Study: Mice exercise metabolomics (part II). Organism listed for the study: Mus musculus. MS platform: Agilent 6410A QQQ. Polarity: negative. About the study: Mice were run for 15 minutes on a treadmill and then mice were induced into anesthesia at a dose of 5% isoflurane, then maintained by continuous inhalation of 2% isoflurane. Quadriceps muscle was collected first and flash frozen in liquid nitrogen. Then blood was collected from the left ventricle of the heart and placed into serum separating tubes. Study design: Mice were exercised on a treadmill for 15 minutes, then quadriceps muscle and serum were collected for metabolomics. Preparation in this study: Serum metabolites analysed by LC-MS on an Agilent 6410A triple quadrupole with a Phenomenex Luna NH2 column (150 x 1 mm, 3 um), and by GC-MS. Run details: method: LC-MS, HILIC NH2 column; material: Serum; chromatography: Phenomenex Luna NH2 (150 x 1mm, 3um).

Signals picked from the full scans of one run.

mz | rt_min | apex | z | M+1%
744.951 | 2.78 | 9.6e2 | - | -
765.581 | 2.80 | 4.1e3 | - | -
669.459 | 2.80 | 2.3e3 | 1 | 40
263.116 | 2.80 | 1.3e3 | - | -
199.170 | 2.80 | 1.2e3 | - | -
893.660 | 2.80 | 1.1e3 | - | -
723.551 | 2.82 | 3.6e3 | 1 | 49
815.575 | 2.82 | 2.2e3 | - | -
803.597 | 2.82 | 2.1e3 | - | -
739.561 | 2.82 | 1.7e3 | - | -
694.958 | 2.82 | 1.3e3 | - | -
489.280 | 2.83 | 3.6e3 | 1 | 41
709.561 | 2.83 | 2.9e3 | 1 | 58
735.575 | 2.83 | 2.6e3 | - | -
805.609 | 2.83 | 2.5e3 | 1 | 66
868.555 | 2.83 | 2.3e3 | - | -
699.503 | 2.83 | 1.9e3 | - | -
813.561 | 2.83 | 1.7e3 | - | -
862.593 | 2.83 | 1.4e3 | - | -
675.499 | 2.83 | 1.2e3 | 1 | 50
736.562 | 2.83 | 1.1e3 | - | -
843.552 | 2.85 | 3.0e3 | 1 | 71
752.577 | 2.85 | 1.8e3 | 1 | 63
799.576 | 2.85 | 1.7e3 | 1 | 65
802.573 | 2.85 | 1.6e3 | - | -
861.584 | 2.85 | 1.6e3 | - | -
223.084 | 2.85 | 1.1e3 | - | -
841.543 | 2.87 | 4.2e3 | - | -
263.118 | 2.87 | 1.8e3 | - | -
249.035 | 2.87 | 1.7e3 | - | -
823.584 | 2.87 | 1.6e3 | 1 | 70
681.528 | 2.87 | 1.4e3 | - | -
695.543 | 2.87 | 1.3e3 | - | -
261.060 | 2.87 | 1.3e3 | - | -
845.583 | 2.87 | 1.1e3 | - | -
759.554 | 2.87 | 1.0e3 | - | -
644.959 | 2.88 | 1.3e3 | - | -
798.561 | 2.88 | 1.2e3 | - | -
869.571 | 2.88 | 1.1e3 | - | -
721.533 | 2.88 | 1.1e3 | - | -
209.070 | 2.88 | 1.0e3 | - | -
829.586 | 2.88 | 9.1e2 | - | -
833.592 | 2.88 | 9.0e2 | - | -
795.545 | 2.90 | 3.0e3 | - | -
230.986 | 2.90 | 1.1e3 | - | -
208.072 | 2.92 | 2.1e3 | - | -
803.586 | 2.92 | 1.5e3 | - | -
844.570 | 2.92 | 1.3e3 | - | -
828.596 | 2.92 | 1.0e3 | - | -
280.982 | 2.92 | 1.0e3 | - | -
229.050 | 2.95 | 2.8e3 | - | -
287.162 | 2.95 | 2.3e3 | - | -
225.082 | 2.95 | 1.2e3 | - | -
582.238 | 2.97 | 3.6e3 | 1 | 32
176.047 | 2.97 | 2.4e3 | - | -
235.182 | 2.97 | 2.3e3 | - | -
528.305 | 2.97 | 1.5e3 | - | -
598.211 | 2.97 | 1.4e3 | - | -
544.966 | 2.97 | 1.3e3 | - | -
231.047 | 2.97 | 1.0e3 | - | -
327.234 | 2.98 | 3.0e3 | 1 | 21
818.558 | 2.98 | 2.3e3 | - | -
823.561 | 2.98 | 2.0e3 | 1 | 51
538.267 | 2.98 | 1.3e3 | - | -
231.044 | 2.98 | 1.2e3 | - | -
594.963 | 2.98 | 1.1e3 | - | -
460.284 | 2.98 | 9.5e2 | - | -
395.261 | 2.98 | 9.1e2 | - | -
715.496 | 3.02 | 3.5e3 | 1 | 62
794.532 | 3.02 | 3.5e3 | - | -
886.609 | 3.02 | 2.1e3 | 1 | 63
799.555 | 3.02 | 2.0e3 | 1 | 52
798.538 | 3.02 | 1.9e3 | - | -
801.564 | 3.02 | 1.7e3 | - | -
351.222 | 3.02 | 9.8e2 | - | -
321.209 | 3.03 | 3.0e3 | - | -
862.609 | 3.03 | 2.2e3 | 1 | 53
263.115 | 3.03 | 2.0e3 | - | -
395.256 | 3.03 | 1.2e3 | - | -
751.545 | 3.05 | 2.4e3 | - | -
834.574 | 3.05 | 1.5e3 | - | -
241.218 | 3.05 | 1.2e3 | - | -
809.576 | 3.05 | 9.7e2 | - | -
498.264 | 3.05 | 8.7e2 | - | -
321.213 | 3.07 | 2.4e3 | - | -
759.521 | 3.07 | 1.5e3 | - | -
835.587 | 3.07 | 1.3e3 | - | -
451.450 | 3.07 | 1.0e3 | - | -
494.969 | 3.08 | 1.3e3 | - | -
286.106 | 3.08 | 9.7e2 | - | -
906.633 | 3.10 | 2.8e3 | 1 | 49
381.241 | 3.10 | 2.5e3 | - | -
307.196 | 3.10 | 2.0e3 | 1 | 20
337.207 | 3.10 | 1.9e3 | - | -
803.468 | 3.10 | 8.5e2 | - | -
423.420 | 3.10 | 8.5e2 | - | -
733.503 | 3.12 | 3.0e3 | 1 | 46
367.225 | 3.12 | 2.1e3 | - | -
904.618 | 3.12 | 1.6e3 | 1 | 49
892.624 | 3.12 | 1.4e3 | 1 | 48
735.519 | 3.12 | 1.4e3 | 1 | 58
450.262 | 3.12 | 1.1e3 | - | -
430.972 | 3.12 | 1.0e3 | - | -
743.497 | 3.13 | 2.4e3 | 1 | 55
213.128 | 3.13 | 1.2e3 | - | -
808.524 | 3.13 | 8.8e2 | - | -
323.191 | 3.15 | 2.3e3 | - | -
163.062 | 3.15 | 2.0e3 | - | -
878.604 | 3.15 | 1.9e3 | 1 | 61
395.390 | 3.15 | 1.5e3 | - | -
444.974 | 3.15 | 1.1e3 | - | -
287.160 | 3.17 | 1.8e3 | - | -
444.971 | 3.17 | 1.3e3 | - | -
707.484 | 3.17 | 1.2e3 | - | -
274.054 | 3.17 | 1.2e3 | - | -
537.250 | 3.17 | 1.1e3 | - | -
435.208 | 3.17 | 8.5e2 | - | -
892.626 | 3.18 | 1.2e3 | - | -
441.252 | 3.18 | 1.0e3 | - | -
353.204 | 3.20 | 3.5e3 | 1 | 25
693.470 | 3.20 | 3.1e3 | 1 | 55
397.226 | 3.20 | 1.8e3 | - | -
850.562 | 3.20 | 1.5e3 | 1 | 76
238.085 | 3.20 | 9.7e2 | - | -
197.808 | 3.22 | 2.0e3 | - | -
349.205 | 3.22 | 1.6e3 | - | -
795.537 | 3.22 | 1.6e3 | - | -
151.061 | 3.22 | 1.5e3 | - | -
381.373 | 3.22 | 1.2e3 | - | -
209.069 | 3.22 | 9.6e2 | - | -
134.074 | 3.23 | 2.1e3 | - | -
261.057 | 3.23 | 1.9e3 | - | -
250.144 | 3.23 | 1.3e3 | - | -
867.571 | 3.23 | 1.3e3 | - | -
583.270 | 3.23 | 1.2e3 | - | -
822.543 | 3.23 | 1.2e3 | - | -
244.067 | 3.23 | 9.2e2 | - | -
793.541 | 3.25 | 2.0e3 | - | -
818.565 | 3.25 | 1.8e3 | - | -
269.056 | 3.25 | 1.6e3 | - | -
641.463 | 3.25 | 1.5e3 | - | -
867.559 | 3.25 | 1.0e3 | - | -
286.103 | 3.25 | 8.8e2 | - | -
367.358 | 3.27 | 4.0e3 | 1 | 24
134.895 | 3.27 | 2.4e3 | - | -
509.218 | 3.27 | 2.0e3 | 1 | 34
230.987 | 3.27 | 1.7e3 | - | -
195.811 | 3.27 | 1.6e3 | - | -
219.045 | 3.27 | 1.4e3 | - | -
394.976 | 3.27 | 1.2e3 | - | -
199.805 | 3.27 | 1.2e3 | - | -
677.439 | 3.27 | 1.1e3 | 1 | 45
789.533 | 3.28 | 2.2e3 | - | -
229.047 | 3.28 | 1.4e3 | - | -
101.024 | 3.28 | 1.0e3 | - | -
248.041 | 3.28 | 9.0e2 | - | -
794.541 | 3.30 | 2.2e3 | - | -
865.576 | 3.30 | 2.1e3 | - | -
287.163 | 3.30 | 1.3e3 | - | -
819.552 | 3.30 | 1.1e3 | - | -
141.018 | 3.32 | 1.6e3 | - | -
330.980 | 3.32 | 1.3e3 | - | -
178.063 | 3.32 | 1.2e3 | - | -
594.964 | 3.32 | 1.0e3 | - | -
143.040 | 3.32 | 9.9e2 | - | -
399.123 | 3.32 | 8.7e2 | - | -
383.143 | 3.33 | 2.1e3 | - | -
365.340 | 3.33 | 2.0e3 | 1 | 27
130.993 | 3.33 | 2.0e3 | - | -
816.546 | 3.33 | 2.0e3 | 1 | 62
165.077 | 3.33 | 1.5e3 | - | -
765.537 | 3.33 | 1.4e3 | - | -
92.929 | 3.33 | 9.6e2 | - | -
794.948 | 3.33 | 8.8e2 | - | -
353.343 | 3.35 | 1.5e3 | - | -
271.084 | 3.35 | 1.3e3 | - | -
184.018 | 3.35 | 1.1e3 | - | -
844.560 | 3.35 | 1.0e3 | - | -
399.116 | 3.35 | 9.5e2 | - | -
199.037 | 3.35 | 9.0e2 | - | -
272.058 | 3.37 | 1.2e3 | - | -
274.055 | 3.37 | 1.2e3 | - | -
367.106 | 3.38 | 3.1e3 | 1 | 19
339.325 | 3.38 | 2.9e3 | 1 | 23
180.990 | 3.38 | 1.4e3 | - | -
397.335 | 3.38 | 1.0e3 | - | -
248.044 | 3.38 | 1.0e3 | - | -
344.978 | 3.38 | 9.0e2 | - | -
249.035 | 3.40 | 2.9e3 | - | -
369.126 | 3.40 | 2.6e3 | 1 | 26
366.112 | 3.40 | 9.7e2 | - | -
555.239 | 3.42 | 3.9e3 | 1 | 36
390.268 | 3.42 | 3.7e3 | 1 | 33
258.074 | 3.42 | 2.5e3 | - | -
272.054 | 3.42 | 1.5e3 | - | -
556.242 | 3.42 | 1.2e3 | 1 | 52
260.072 | 3.42 | 1.1e3 | - | -
527.393 | 3.43 | 1.6e3 | - | -
563.369 | 3.43 | 1.2e3 | 1 | 42
821.536 | 3.43 | 1.1e3 | - | -
241.214 | 3.43 | 1.1e3 | - | -
380.976 | 3.43 | 1.1e3 | - | -
417.071 | 3.43 | 1.1e3 | - | -
371.124 | 3.45 | 9.8e2 | - | -
312.296 | 3.47 | 1.8e3 | - | -
541.225 | 3.47 | 8.7e2 | - | -
535.341 | 3.48 | 2.5e3 | 1 | 36
388.252 | 3.48 | 1.5e3 | - | -
85.030 | 3.48 | 1.1e3 | - | -
500.368 | 3.50 | 2.1e3 | - | -
242.079 | 3.50 | 1.7e3 | - | -
275.168 | 3.50 | 1.5e3 | - | -
134.070 | 3.50 | 1.4e3 | - | -
970.521 | 3.50 | 9.5e2 | 1 | 76
355.112 | 3.50 | 9.5e2 | - | -
513.378 | 3.50 | 9.1e2 | - | -
222.099 | 3.52 | 1.4e3 | - | -
967.518 | 3.53 | 2.4e3 | 1 | 64
357.280 | 3.53 | 2.3e3 | 1 | 31
362.237 | 3.53 | 1.7e3 | - | -
335.294 | 3.53 | 1.3e3 | - | -
243.066 | 3.53 | 1.2e3 | - | -
313.237 | 3.55 | 1.1e3 | - | -
525.376 | 3.55 | 1.1e3 | - | -
335.298 | 3.55 | 1.1e3 | - | -
143.037 | 3.57 | 1.3e3 | - | -
369.298 | 3.57 | 1.1e3 | - | -
386.236 | 3.57 | 8.9e2 | - | -
355.266 | 3.58 | 4.3e3 | 1 | 33
333.278 | 3.60 | 2.4e3 | - | -
271.087 | 3.60 | 1.1e3 | - | -
961.490 | 3.60 | 9.9e2 | 1 | 51
322.166 | 3.60 | 9.1e2 | - | -
485.347 | 3.62 | 1.5e3 | - | -
279.042 | 3.62 | 1.0e3 | - | -
923.562 | 3.62 | 1.0e3 | - | -
367.230 | 3.63 | 1.5e3 | 1 | 34
285.102 | 3.65 | 4.4e3 | - | -
508.300 | 3.65 | 9.5e2 | - | -
985.489 | 3.65 | 9.0e2 | - | -
899.566 | 3.67 | 3.3e3 | 1 | 55
209.074 | 3.68 | 1.1e3 | - | -
309.155 | 3.68 | 1.0e3 | - | -
308.268 | 3.70 | 3.5e3 | - | -
379.253 | 3.70 | 1.5e3 | 1 | 34
131.036 | 3.70 | 1.0e3 | - | -
507.300 | 3.72 | 1.8e3 | 1 | 38
299.256 | 3.73 | 9.6e2 | - | -
295.265 | 3.75 | 3.7e3 | 1 | 27
895.537 | 3.75 | 1.8e3 | 1 | 57
959.483 | 3.75 | 1.6e3 | - | -
897.552 | 3.75 | 1.5e3 | 1 | 66
134.049 | 3.75 | 1.2e3 | - | -
905.515 | 3.75 | 1.1e3 | 1 | 72
379.249 | 3.77 | 1.7e3 | 1 | 31
463.324 | 3.77 | 1.3e3 | 1 | 34
171.103 | 3.77 | 9.6e2 | - | -
71.015 | 3.78 | 1.4e3 | - | -
896.535 | 3.78 | 1.4e3 | - | -
181.072 | 3.80 | 4.2e3 | - | -
261.057 | 3.80 | 9.2e2 | - | -
315.227 | 3.82 | 3.0e3 | 1 | 20
101.025 | 3.82 | 1.7e3 | - | -
483.299 | 3.82 | 1.3e3 | - | -
225.080 | 3.82 | 1.0e3 | - | -
166.031 | 3.82 | 8.6e2 | - | -
341.213 | 3.83 | 1.9e3 | - | -
961.486 | 3.83 | 1.1e3 | - | -
871.537 | 3.85 | 4.1e3 | 1 | 60
113.025 | 3.85 | 4.0e3 | - | -
377.236 | 3.85 | 3.8e3 | 1 | 33
227.200 | 3.85 | 9.9e2 | - | -
271.090 | 3.85 | 9.1e2 | - | -
177.043 | 3.85 | 9.0e2 | - | -
461.312 | 3.87 | 3.4e3 | 1 | 27
121.030 | 3.87 | 2.5e3 | - | -
847.537 | 3.87 | 1.3e3 | 1 | 57
875.545 | 3.87 | 1.1e3 | 1 | 62
960.488 | 3.87 | 1.0e3 | - | -
849.552 | 3.88 | 1.7e3 | - | -
481.309 | 3.88 | 1.1e3 | - | -
879.503 | 3.88 | 1.0e3 | 1 | 49
941.494 | 3.88 | 9.9e2 | - | -
128.072 | 3.88 | 8.5e2 | - | -
855.503 | 3.90 | 2.4e3 | 1 | 50
459.296 | 3.90 | 2.3e3 | - | -
352.223 | 3.90 | 1.9e3 | - | -
271.230 | 3.90 | 1.8e3 | - | -
481.320 | 3.90 | 1.3e3 | 1 | 32
901.555 | 3.92 | 1.1e3 | 1 | 59
272.056 | 3.92 | 1.0e3 | - | -
851.563 | 3.92 | 8.8e2 | - | -
201.023 | 3.93 | 3.7e3 | - | -
197.808 | 3.93 | 1.1e3 | - | -
893.492 | 3.93 | 8.9e2 | 1 | 64
896.518 | 3.93 | 8.6e2 | - | -
831.505 | 3.95 | 3.1e3 | 1 | 49
821.522 | 3.95 | 2.3e3 | 1 | 50
375.222 | 3.95 | 1.8e3 | 1 | 34
219.045 | 3.95 | 1.2e3 | - | -
291.218 | 3.95 | 8.6e2 | - | -
161.046 | 3.97 | 1.8e3 | - | -
823.536 | 3.97 | 1.5e3 | 1 | 51
807.505 | 3.98 | 4.3e3 | 1 | 48
435.297 | 3.98 | 3.9e3 | 1 | 32
363.212 | 3.98 | 1.1e3 | - | -
195.811 | 3.98 | 1.0e3 | - | -
136.892 | 4.00 | 9.9e2 | - | -
644.961 | 4.02 | 8.7e2 | - | -
280.985 | 4.03 | 1.3e3 | - | -
146.000 | 4.03 | 1.0e3 | - | -
312.147 | 4.05 | 1.2e3 | - | -
265.215 | 4.05 | 8.6e2 | - | -
275.201 | 4.07 | 1.8e3 | 1 | 29
180.991 | 4.07 | 1.1e3 | - | -
261.056 | 4.07 | 8.6e2 | - | -
92.930 | 4.08 | 1.6e3 | - | -
218.036 | 4.08 | 1.5e3 | - | -
369.120 | 4.10 | 3.6e3 | 1 | 15
249.036 | 4.10 | 1.7e3 | - | -
312.139 | 4.10 | 1.2e3 | - | -
898.318 | 4.12 | 1.4e3 | - | -
284.118 | 4.15 | 1.6e3 | - | -
215.166 | 4.15 | 9.6e2 | - | -
251.202 | 4.17 | 4.1e3 | - | -
239.198 | 4.17 | 1.1e3 | - | -
557.290 | 4.17 | 1.1e3 | 1 | 45
90.047 | 4.18 | 9.1e2 | - | -
343.228 | 4.20 | 2.5e3 | 1 | 32
345.244 | 4.20 | 9.8e2 | - | -
555.273 | 4.22 | 3.0e3 | 1 | 41
239.201 | 4.22 | 1.4e3 | - | -
249.185 | 4.22 | 1.3e3 | - | -
511.301 | 4.22 | 1.0e3 | - | -
124.007 | 4.22 | 9.0e2 | - | -
187.008 | 4.23 | 2.5e3 | - | -
899.317 | 4.23 | 1.1e3 | 1 | 43
395.292 | 4.27 | 2.6e3 | 1 | 32
762.508 | 4.27 | 1.6e3 | - | -
132.068 | 4.27 | 1.4e3 | - | -
483.276 | 4.27 | 1.4e3 | - | -
399.114 | 4.28 | 1.3e3 | - | -
280.984 | 4.28 | 1.0e3 | - | -
195.139 | 4.30 | 1.7e3 | - | -
879.345 | 4.33 | 1.1e3 | 1 | 38
113.053 | 4.33 | 8.9e2 | - | -
510.290 | 4.35 | 1.4e3 | - | -
240.131 | 4.35 | 1.0e3 | - | -
319.229 | 4.37 | 2.7e3 | 1 | 25
203.996 | 4.37 | 1.3e3 | - | -
243.064 | 4.37 | 1.1e3 | - | -
114.031 | 4.37 | 9.4e2 | - | -
790.540 | 4.38 | 3.3e3 | - | -
896.321 | 4.38 | 1.7e3 | - | -
417.071 | 4.38 | 1.0e3 | - | -
881.343 | 4.38 | 9.0e2 | - | -
746.513 | 4.40 | 1.3e3 | - | -
225.186 | 4.43 | 2.6e3 | - | -
483.272 | 4.43 | 2.6e3 | - | -
507.274 | 4.43 | 2.2e3 | 1 | 27
791.543 | 4.45 | 1.6e3 | - | -
1018.989 | 4.45 | 8.7e2 | - | -
529.158 | 4.48 | 8.8e2 | - | -
235.181 | 4.48 | 8.7e2 | - | -
355.068 | 4.50 | 9.3e2 | - | -
213.186 | 4.52 | 4.0e3 | - | -
90.046 | 4.53 | 1.3e3 | - | -
167.042 | 4.55 | 8.7e2 | - | -
168.036 | 4.58 | 3.8e3 | - | -
692.315 | 4.58 | 2.6e3 | - | -
321.045 | 4.58 | 2.6e3 | 1 | 23
299.259 | 4.58 | 1.7e3 | - | -
262.132 | 4.58 | 9.6e2 | - | -
132.067 | 4.60 | 1.9e3 | - | -
125.020 | 4.60 | 1.3e3 | - | -
343.134 | 4.60 | 8.8e2 | - | -
1083.524 | 4.62 | 3.3e3 | - | -
262.135 | 4.62 | 9.4e2 | - | -
774.544 | 4.62 | 8.7e2 | 1 | 50
297.110 | 4.65 | 4.3e3 | 1 | 14
1149.560 | 4.65 | 1.3e3 | 2 | 112
380.086 | 4.65 | 1.0e3 | - | -
239.077 | 4.67 | 2.0e3 | - | -
428.177 | 4.67 | 1.3e3 | - | -
295.229 | 4.68 | 1.9e3 | - | -
1085.014 | 4.68 | 9.4e2 | 2 | 187
559.248 | 4.72 | 3.5e3 | 1 | 27
1084.525 | 4.72 | 2.2e3 | - | -
125.019 | 4.72 | 1.6e3 | - | -
821.389 | 4.72 | 1.0e3 | - | -
295.226 | 4.73 | 1.5e3 | - | -
228.081 | 4.73 | 1.5e3 | - | -
1149.059 | 4.73 | 1.2e3 | - | -
691.320 | 4.75 | 1.9e3 | - | -
97.029 | 4.75 | 1.7e3 | - | -
284.116 | 4.77 | 2.0e3 | - | -
364.231 | 4.78 | 1.1e3 | - | -
241.216 | 4.78 | 1.1e3 | - | -
1084.026 | 4.78 | 1.0e3 | - | -
188.990 | 4.82 | 2.3e3 | - | -
